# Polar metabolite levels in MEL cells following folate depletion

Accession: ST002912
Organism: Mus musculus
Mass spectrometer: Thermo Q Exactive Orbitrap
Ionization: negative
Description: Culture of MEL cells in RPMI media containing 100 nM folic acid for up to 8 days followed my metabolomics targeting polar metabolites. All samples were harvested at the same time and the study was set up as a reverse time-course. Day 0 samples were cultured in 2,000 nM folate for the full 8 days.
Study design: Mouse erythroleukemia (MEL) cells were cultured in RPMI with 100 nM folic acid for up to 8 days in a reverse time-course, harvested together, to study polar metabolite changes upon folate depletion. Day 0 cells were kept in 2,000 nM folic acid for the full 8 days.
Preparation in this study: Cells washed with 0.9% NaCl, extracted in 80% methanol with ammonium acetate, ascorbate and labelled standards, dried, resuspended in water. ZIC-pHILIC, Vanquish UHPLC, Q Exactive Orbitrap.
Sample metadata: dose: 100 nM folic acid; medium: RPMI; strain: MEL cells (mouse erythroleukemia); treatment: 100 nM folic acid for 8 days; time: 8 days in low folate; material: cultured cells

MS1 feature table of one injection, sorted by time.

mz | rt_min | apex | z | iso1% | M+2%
368.057 | 12.61 | 4.0e4 | - | - | -
201.041 | 12.61 | 2.8e4 | - | - | -
319.032 | 12.65 | 6.9e4 | - | - | -
190.933 | 12.65 | 4.0e4 | - | - | -
166.055 | 12.69 | 2.0e5 | - | - | -
98.967 | 12.69 | 1.5e5 | - | - | -
189.005 | 12.69 | 1.3e5 | - | - | -
351.058 | 12.69 | 7.3e4 | - | - | -
522.942 | 12.69 | 6.7e4 | - | - | -
131.083 | 12.69 | 6.1e4 | - | - | -
191.108 | 12.69 | 3.5e4 | - | - | -
87.045 | 12.69 | 3.2e4 | - | - | -
432.898 | 12.69 | 2.7e4 | - | - | -
390.950 | 12.69 | 2.7e4 | - | - | -
257.925 | 12.69 | 2.6e4 | - | - | -
144.031 | 12.69 | 2.5e4 | - | - | -
207.013 | 12.69 | 2.4e4 | - | - | -
247.010 | 12.72 | 3.4e5 | 1 | 9 | -
410.916 | 12.72 | 2.6e5 | - | - | -
177.029 | 12.72 | 8.1e4 | - | - | -
308.979 | 12.72 | 7.5e4 | - | - | -
134.048 | 12.72 | 5.7e4 | - | - | -
336.900 | 12.72 | 4.1e4 | - | - | -
132.868 | 12.72 | 4.1e4 | - | - | -
402.274 | 12.72 | 3.7e4 | - | - | -
350.894 | 12.72 | 3.3e4 | - | - | -
154.088 | 12.72 | 2.5e4 | - | - | -
96.978 | 12.76 | 1.7e5 | - | - | -
422.089 | 12.76 | 5.4e4 | - | - | -
410.928 | 12.76 | 4.7e4 | - | - | -
101.025 | 12.80 | 5.1e5 | - | - | -
229.013 | 12.80 | 5.8e4 | - | - | -
411.917 | 12.80 | 4.5e4 | - | - | -
347.027 | 12.80 | 3.1e4 | - | - | -
353.965 | 12.80 | 3.0e4 | - | - | -
194.992 | 12.80 | 3.0e4 | - | - | -
432.939 | 12.80 | 2.8e4 | - | - | -
141.020 | 12.80 | 2.6e4 | - | - | -
118.023 | 12.80 | 2.6e4 | - | - | -
276.984 | 12.84 | 2.7e5 | - | - | -
87.009 | 12.84 | 2.6e5 | - | - | -
354.962 | 12.84 | 1.2e5 | - | - | -
154.966 | 12.84 | 9.3e4 | - | - | -
73.030 | 12.84 | 7.6e4 | - | - | -
125.901 | 12.84 | 6.5e4 | - | - | -
260.968 | 12.84 | 5.5e4 | - | - | -
72.993 | 12.84 | 3.7e4 | - | - | -
180.959 | 12.84 | 3.1e4 | - | - | -
297.884 | 12.84 | 2.9e4 | - | - | -
252.055 | 12.84 | 2.9e4 | - | - | -
424.953 | 12.84 | 2.8e4 | - | - | -
177.041 | 12.84 | 2.6e4 | - | - | -
295.886 | 12.84 | 2.6e4 | - | - | -
357.028 | 12.84 | 2.4e4 | - | - | -
234.984 | 12.84 | 2.4e4 | - | - | -
275.987 | 12.88 | 6.7e4 | - | - | -
134.048 | 12.88 | 6.1e4 | - | - | -
179.057 | 12.88 | 3.0e4 | - | - | -
221.083 | 12.88 | 2.8e4 | - | - | -
102.028 | 12.88 | 2.6e4 | - | - | -
328.060 | 12.88 | 2.4e4 | - | - | -
198.955 | 12.92 | 1.5e5 | - | - | -
338.050 | 12.92 | 1.3e5 | - | - | -
130.999 | 12.92 | 4.9e4 | - | - | -
153.997 | 12.92 | 4.7e4 | - | - | -
175.032 | 12.92 | 3.8e4 | - | - | -
159.114 | 12.92 | 3.6e4 | - | - | -
89.025 | 12.96 | 4.8e5 | - | - | -
197.987 | 12.96 | 4.7e5 | 1 | 7 | 5
78.959 | 12.96 | 1.0e5 | - | - | -
326.044 | 12.96 | 7.1e4 | - | - | -
253.003 | 12.96 | 4.0e4 | - | - | -
203.050 | 12.96 | 3.4e4 | - | - | -
263.042 | 12.96 | 3.3e4 | - | - | -
307.066 | 12.96 | 2.9e4 | - | - | -
348.026 | 12.96 | 2.6e4 | - | - | -
100.004 | 12.96 | 2.6e4 | - | - | -
524.985 | 13.00 | 2.9e5 | 1 | 13 | -
367.053 | 13.00 | 2.6e5 | - | - | -
272.973 | 13.00 | 1.4e5 | - | - | -
296.883 | 13.00 | 8.7e4 | - | - | -
390.983 | 13.00 | 8.2e4 | - | - | -
219.052 | 13.00 | 7.9e4 | - | - | -
466.988 | 13.00 | 3.2e4 | - | - | -
383.048 | 13.00 | 3.2e4 | - | - | -
152.535 | 13.00 | 2.9e4 | - | - | -
169.062 | 13.00 | 2.7e4 | - | - | -
546.954 | 13.04 | 3.0e5 | 1 | 24 | 16
261.989 | 13.04 | 3.4e4 | - | - | -
568.938 | 13.04 | 3.0e4 | - | - | -
201.041 | 13.04 | 2.5e4 | - | - | -
191.030 | 13.06 | 5.4e4 | - | - | -
170.998 | 13.06 | 5.2e4 | - | - | -
90.972 | 13.09 | 5.1e5 | - | - | -
220.505 | 13.09 | 7.6e4 | - | - | -
370.022 | 13.09 | 3.5e4 | - | - | -
279.462 | 13.09 | 2.6e4 | - | - | -
257.968 | 13.09 | 2.6e4 | - | - | -
272.472 | 13.11 | 2.3e5 | 1 | 20 | -
362.053 | 13.11 | 1.2e5 | - | - | -
256.903 | 13.11 | 4.5e4 | - | - | -
601.012 | 13.11 | 4.0e4 | - | - | -
278.872 | 13.11 | 3.9e4 | - | - | -
242.962 | 13.11 | 3.5e4 | - | - | -
545.454 | 13.11 | 3.2e4 | - | - | -
641.933 | 13.11 | 3.1e4 | - | - | -
561.493 | 13.11 | 3.0e4 | - | - | -
99.020 | 13.11 | 2.8e4 | - | - | -
136.965 | 13.11 | 2.6e4 | - | - | -
221.155 | 13.11 | 2.4e4 | - | - | -
389.987 | 13.11 | 2.4e4 | - | - | -
442.019 | 13.14 | 4.2e5 | 1 | 13 | -
565.937 | 13.14 | 2.1e5 | 1 | 25 | 17
559.933 | 13.14 | 1.7e5 | 1 | 11 | -
78.959 | 13.14 | 1.7e5 | - | - | -
532.970 | 13.14 | 1.1e5 | 2 | 57 | -
581.914 | 13.14 | 7.1e4 | - | - | -
356.977 | 13.14 | 6.7e4 | - | - | -
463.988 | 13.14 | 6.7e4 | 1 | 32 | -
289.011 | 13.14 | 5.5e4 | - | - | -
544.455 | 13.14 | 4.9e4 | - | - | -
554.948 | 13.14 | 4.4e4 | 2 | 47 | -
260.489 | 13.14 | 3.9e4 | - | - | -
562.934 | 13.14 | 3.0e4 | - | - | -
231.490 | 13.14 | 2.9e4 | - | - | -
551.944 | 13.14 | 2.9e4 | - | - | -
200.057 | 13.14 | 2.5e4 | - | - | -
128.072 | 13.14 | 2.4e4 | - | - | -
244.047 | 13.16 | 2.1e5 | 1 | 11 | -
158.994 | 13.16 | 9.0e4 | - | - | -
277.057 | 13.16 | 5.1e4 | - | - | -
587.918 | 13.16 | 4.6e4 | - | - | -
259.047 | 13.16 | 4.6e4 | - | - | -
261.026 | 13.16 | 2.9e4 | - | - | -
191.012 | 13.16 | 2.8e4 | - | - | -
323.063 | 13.16 | 2.8e4 | - | - | -
115.004 | 13.19 | 4.1e5 | - | - | -
241.966 | 13.19 | 2.4e4 | - | - | -
599.913 | 13.19 | 2.4e4 | - | - | -
136.965 | 13.21 | 7.4e4 | - | - | -
386.931 | 13.21 | 6.8e4 | - | - | -
475.050 | 13.21 | 5.3e4 | - | - | -
408.900 | 13.21 | 5.1e4 | - | - | -
85.013 | 13.21 | 2.8e4 | - | - | -
453.017 | 13.21 | 2.4e4 | - | - | -
134.048 | 13.26 | 5.6e4 | - | - | -
174.017 | 13.29 | 3.1e5 | - | - | -
361.043 | 13.29 | 1.7e5 | - | - | -
125.900 | 13.29 | 5.3e4 | - | - | -
168.013 | 13.29 | 3.4e4 | - | - | -
238.871 | 13.29 | 3.2e4 | - | - | -
203.946 | 13.29 | 2.9e4 | - | - | -
234.873 | 13.29 | 2.5e4 | - | - | -
207.013 | 13.31 | 2.9e4 | - | - | -
518.959 | 13.31 | 2.4e4 | - | - | -
497.974 | 13.34 | 7.5e4 | - | - | -
496.990 | 13.34 | 2.5e4 | - | - | -
259.468 | 13.36 | 7.0e4 | - | - | -
312.997 | 13.36 | 5.5e4 | - | - | -
240.872 | 13.36 | 3.8e4 | - | - | -
237.872 | 13.36 | 3.0e4 | - | - | -
136.965 | 13.39 | 4.3e5 | - | - | -
519.943 | 13.39 | 5.1e4 | - | - | -
314.909 | 13.39 | 4.8e4 | - | - | -
157.051 | 13.39 | 2.7e4 | - | - | -
76.992 | 13.39 | 2.5e4 | - | - | -
101.025 | 13.41 | 4.2e5 | - | - | -
105.020 | 13.41 | 2.3e5 | - | - | -
336.879 | 13.41 | 7.3e4 | - | - | -
187.997 | 13.41 | 4.2e4 | - | - | -
184.969 | 13.41 | 2.8e4 | - | - | -
233.155 | 13.41 | 2.7e4 | - | - | -
194.941 | 13.41 | 2.7e4 | - | - | -
166.015 | 13.41 | 2.5e4 | - | - | -
95.980 | 13.44 | 2.2e5 | - | - | -
142.999 | 13.44 | 1.9e5 | - | - | -
204.914 | 13.44 | 5.1e4 | - | - | -
288.951 | 13.44 | 4.2e4 | - | - | -
176.936 | 13.44 | 4.2e4 | - | - | -
292.979 | 13.44 | 3.8e4 | - | - | -
257.926 | 13.44 | 2.6e4 | - | - | -
206.951 | 13.44 | 2.4e4 | - | - | -
90.972 | 13.46 | 4.2e5 | - | - | -
134.048 | 13.46 | 5.9e4 | - | - | -
205.000 | 13.46 | 4.4e4 | - | - | -
377.501 | 13.54 | 4.4e4 | - | - | -
347.027 | 13.56 | 1.5e5 | 1 | 13 | -
180.959 | 13.56 | 4.3e4 | - | - | -
170.834 | 13.56 | 2.4e4 | - | - | -
175.017 | 13.59 | 3.1e4 | - | - | -
366.516 | 13.59 | 3.0e4 | - | - | -
89.025 | 13.61 | 5.0e5 | - | - | -
95.980 | 13.61 | 2.3e5 | - | - | -
226.997 | 13.61 | 1.0e5 | - | - | -
134.865 | 13.61 | 7.5e4 | - | - | -
175.033 | 13.61 | 3.5e4 | - | - | -
255.020 | 13.61 | 3.1e4 | - | - | -
132.868 | 13.64 | 1.5e5 | - | - | -
238.021 | 13.64 | 4.8e4 | - | - | -
228.994 | 13.64 | 3.9e4 | - | - | -
559.951 | 13.66 | 5.7e4 | 1 | 25 | -
136.864 | 13.66 | 4.0e4 | - | - | -
279.471 | 13.69 | 1.1e5 | 2 | 27 | -
125.900 | 13.71 | 7.2e4 | - | - | -
537.980 | 13.71 | 7.0e4 | - | - | -
208.935 | 13.71 | 6.5e4 | - | - | -
306.168 | 13.71 | 3.6e4 | - | - | -
210.932 | 13.74 | 2.8e4 | - | - | -
89.025 | 13.76 | 5.1e5 | - | - | -
145.099 | 13.76 | 2.9e5 | 1 | 7 | -
110.025 | 13.76 | 2.8e5 | - | - | -
105.936 | 13.76 | 9.1e4 | - | - | -
298.915 | 13.76 | 5.5e4 | - | - | -
107.934 | 13.76 | 5.2e4 | - | - | -
114.937 | 13.76 | 3.6e4 | - | - | -
244.167 | 13.76 | 3.1e4 | - | - | -
254.016 | 13.79 | 3.5e5 | - | - | -
127.004 | 13.79 | 2.3e5 | 1 | 7 | -
153.113 | 13.79 | 2.1e5 | - | - | -
175.017 | 13.79 | 3.3e4 | - | - | -
314.887 | 13.79 | 3.3e4 | - | - | -
222.916 | 13.81 | 6.0e4 | - | - | -
276.933 | 13.81 | 4.9e4 | - | - | -
162.961 | 13.81 | 2.5e4 | - | - | -
125.900 | 13.84 | 6.7e4 | - | - | -
301.032 | 13.84 | 3.7e4 | - | - | -
244.907 | 13.86 | 3.1e4 | - | - | -
538.937 | 13.89 | 6.3e4 | 1 | 26 | -
209.010 | 13.89 | 2.8e4 | - | - | -
516.969 | 13.91 | 8.6e4 | - | - | -
125.900 | 13.94 | 5.9e4 | - | - | -
268.965 | 13.94 | 3.9e4 | - | - | -
320.897 | 13.94 | 3.3e4 | - | - | -
136.965 | 13.96 | 2.7e4 | - | - | -
258.922 | 13.99 | 9.9e4 | - | - | -
134.048 | 13.99 | 6.0e4 | - | - | -
555.992 | 14.01 | 3.6e4 | - | - | -
246.931 | 14.01 | 2.8e4 | - | - | -
96.978 | 14.04 | 1.5e5 | - | - | -
288.476 | 14.04 | 5.0e4 | 2 | 28 | -
139.027 | 14.04 | 3.2e4 | - | - | -
262.908 | 14.04 | 2.3e4 | - | - | -
228.933 | 14.06 | 6.1e4 | - | - | -
125.901 | 14.06 | 5.2e4 | - | - | -
89.025 | 14.09 | 5.2e5 | - | - | -
105.020 | 14.16 | 2.3e5 | - | - | -
134.048 | 14.16 | 6.5e4 | - | - | -
314.932 | 14.16 | 2.6e4 | - | - | -
173.097 | 14.23 | 9.1e4 | - | - | -
235.122 | 14.23 | 2.6e4 | - | - | -
95.980 | 14.26 | 2.4e5 | - | - | -
236.005 | 14.26 | 1.2e5 | - | - | -
173.046 | 14.26 | 3.2e4 | - | - | -
175.017 | 14.26 | 3.1e4 | - | - | -
111.009 | 14.28 | 4.1e5 | - | - | -
156.078 | 14.28 | 1.6e5 | 1 | 8 | -
173.958 | 14.28 | 1.4e5 | - | - | -
174.955 | 14.28 | 1.0e5 | - | - | -
251.016 | 14.28 | 7.6e4 | - | - | -
295.035 | 14.28 | 4.6e4 | - | - | -
148.034 | 14.28 | 4.5e4 | - | - | -
173.115 | 14.28 | 4.1e4 | - | - | -
138.988 | 14.28 | 4.0e4 | - | - | -
336.329 | 14.28 | 3.2e4 | - | - | -
137.987 | 14.28 | 2.9e4 | - | - | -
130.015 | 14.28 | 2.8e4 | - | - | -
154.063 | 14.28 | 2.8e4 | - | - | -
289.967 | 14.28 | 2.7e4 | - | - | -
293.177 | 14.31 | 4.1e5 | 1 | 21 | -
96.978 | 14.31 | 1.6e5 | - | - | -
578.945 | 14.31 | 9.0e4 | 1 | 22 | -
173.111 | 14.31 | 8.8e4 | - | - | -
211.061 | 14.31 | 7.5e4 | - | - | -
125.900 | 14.31 | 5.7e4 | - | - | -
543.311 | 14.31 | 2.9e4 | - | - | -
173.179 | 14.31 | 2.7e4 | - | - | -
206.031 | 14.31 | 2.5e4 | - | - | -
229.063 | 14.33 | 1.4e5 | - | - | -
213.085 | 14.33 | 1.3e5 | - | - | -
257.087 | 14.33 | 5.0e4 | - | - | -
385.163 | 14.33 | 3.4e4 | - | - | -
407.146 | 14.33 | 3.1e4 | - | - | -
277.984 | 14.33 | 2.8e4 | - | - | -
373.068 | 14.33 | 2.7e4 | - | - | -
369.199 | 14.36 | 4.9e5 | 1 | 14 | -
347.217 | 14.36 | 3.5e5 | 1 | 13 | -
95.980 | 14.36 | 2.4e5 | - | - | -
174.102 | 14.36 | 2.4e5 | 1 | 7 | -
288.968 | 14.36 | 1.9e5 | 2 | 22 | -
521.329 | 14.36 | 1.6e5 | 1 | 25 | -
556.976 | 14.36 | 1.4e5 | - | - | -
178.060 | 14.36 | 1.0e5 | - | - | -
258.083 | 14.36 | 7.4e4 | - | - | -
182.110 | 14.36 | 7.0e4 | - | - | -
565.295 | 14.36 | 4.1e4 | - | - | -
188.021 | 14.36 | 3.7e4 | - | - | -
281.152 | 14.36 | 3.2e4 | - | - | -
391.169 | 14.36 | 3.1e4 | - | - | -
236.101 | 14.36 | 3.1e4 | - | - | -
485.028 | 14.36 | 2.9e4 | - | - | -
695.445 | 14.36 | 2.9e4 | - | - | -
385.175 | 14.36 | 2.8e4 | - | - | -
277.145 | 14.36 | 2.6e4 | - | - | -
234.922 | 14.36 | 2.3e4 | - | - | -
87.009 | 14.38 | 1.8e5 | - | - | -
156.078 | 14.38 | 1.7e5 | - | - | -
391.182 | 14.38 | 8.3e4 | 1 | 15 | -
138.094 | 14.38 | 8.3e4 | - | - | -
251.095 | 14.38 | 6.1e4 | - | - | -
239.141 | 14.38 | 4.3e4 | - | - | -
279.070 | 14.38 | 3.8e4 | - | - | -
271.082 | 14.38 | 3.7e4 | - | - | -
531.337 | 14.38 | 3.5e4 | - | - | -
164.984 | 14.38 | 3.2e4 | - | - | -
174.963 | 14.38 | 3.0e4 | - | - | -
233.925 | 14.38 | 2.8e4 | - | - | -
208.986 | 14.38 | 2.8e4 | - | - | -
309.173 | 14.38 | 2.7e4 | - | - | -
164.036 | 14.38 | 2.5e4 | - | - | -
252.486 | 14.40 | 6.5e4 | - | - | -
357.226 | 14.40 | 5.1e4 | - | - | -
251.053 | 14.40 | 3.0e4 | - | - | -
147.067 | 14.40 | 2.9e4 | - | - | -
96.970 | 14.43 | 5.1e5 | - | - | -
99.009 | 14.43 | 2.4e5 | - | - | -
379.208 | 14.43 | 7.7e4 | - | - | -
133.087 | 14.43 | 2.7e4 | - | - | -
175.019 | 14.43 | 2.5e4 | - | - | -
144.031 | 14.43 | 2.5e4 | - | - | -
236.106 | 14.43 | 2.4e4 | - | - | -
90.972 | 14.45 | 4.1e5 | - | - | -
101.025 | 14.45 | 3.9e5 | - | - | -
135.030 | 14.45 | 2.7e5 | 1 | 5 | -
235.079 | 14.45 | 1.3e5 | - | - | -
505.979 | 14.45 | 9.3e4 | - | - | -
134.048 | 14.45 | 6.4e4 | - | - | -
279.471 | 14.45 | 6.3e4 | 2 | 27 | -
205.095 | 14.45 | 6.0e4 | - | - | -
125.900 | 14.45 | 5.2e4 | - | - | -
537.980 | 14.45 | 5.2e4 | - | - | -
559.951 | 14.45 | 4.9e4 | - | - | -
293.064 | 14.45 | 3.2e4 | - | - | -
347.071 | 14.45 | 3.2e4 | - | - | -
231.063 | 14.45 | 2.8e4 | - | - | -
154.948 | 14.48 | 1.8e5 | - | - | -
232.925 | 14.48 | 1.5e5 | - | - | -
175.017 | 14.48 | 3.5e4 | - | - | -
211.098 | 14.48 | 2.8e4 | - | - | -
127.015 | 14.48 | 2.4e4 | - | - | -
237.125 | 14.50 | 1.5e5 | - | - | -
301.052 | 14.50 | 5.5e4 | - | - | -
253.078 | 14.50 | 4.7e4 | - | - | -
197.959 | 14.50 | 4.4e4 | - | - | -
237.078 | 14.50 | 2.5e4 | - | - | -
105.020 | 14.53 | 2.0e5 | - | - | -
359.982 | 14.53 | 4.7e4 | 2 | 30 | -
335.027 | 14.53 | 3.0e4 | - | - | -
319.050 | 14.53 | 2.4e4 | - | - | -
170.083 | 14.55 | 2.6e4 | - | - | -
310.903 | 14.55 | 2.4e4 | - | - | -
347.027 | 14.58 | 1.2e5 | 1 | 13 | -
125.901 | 14.58 | 5.1e4 | - | - | -
236.954 | 14.60 | 2.8e4 | - | - | -
313.932 | 14.63 | 1.2e5 | - | - | -
134.048 | 14.63 | 5.2e4 | - | - | -
110.025 | 14.65 | 2.7e5 | - | - | -
235.954 | 14.65 | 2.5e5 | - | - | -
134.048 | 14.77 | 5.3e4 | - | - | -
90.972 | 14.85 | 3.9e5 | - | - | -
95.980 | 14.97 | 2.1e5 | - | - | -
96.978 | 14.97 | 1.3e5 | - | - | -
134.048 | 14.97 | 4.8e4 | - | - | -
125.900 | 14.97 | 3.6e4 | - | - | -
89.025 | 15.00 | 5.1e5 | - | - | -
90.972 | 15.00 | 3.8e5 | - | - | -
116.929 | 15.00 | 3.5e5 | - | - | -
122.968 | 15.00 | 1.5e5 | - | - | -
259.047 | 15.00 | 2.4e4 | - | - | -
105.020 | 15.02 | 1.9e5 | - | - | -
298.915 | 15.02 | 6.4e4 | - | - | -
134.048 | 15.05 | 4.1e4 | - | - | -
95.980 | 15.10 | 2.0e5 | - | - | -
112.938 | 15.10 | 4.9e4 | - | - | -
125.901 | 15.10 | 3.3e4 | - | - | -
105.020 | 15.18 | 1.9e5 | - | - | -
90.972 | 15.20 | 4.0e5 | - | - | -
320.897 | 15.20 | 4.6e4 | - | - | -
134.048 | 15.23 | 4.4e4 | - | - | -
110.025 | 15.28 | 2.7e5 | - | - | -
89.025 | 15.30 | 5.3e5 | - | - | -
111.009 | 15.30 | 3.1e5 | - | - | -
95.980 | 15.30 | 1.9e5 | - | - | -
116.929 | 15.38 | 2.9e5 | - | - | -
134.048 | 15.38 | 5.5e4 | - | - | -
125.900 | 15.38 | 3.4e4 | - | - | -
257.968 | 15.38 | 2.4e4 | - | - | -
144.976 | 15.40 | 1.1e5 | - | - | -
220.937 | 15.40 | 3.5e4 | - | - | -
90.972 | 15.43 | 3.6e5 | - | - | -
98.967 | 15.43 | 9.6e4 | - | - | -
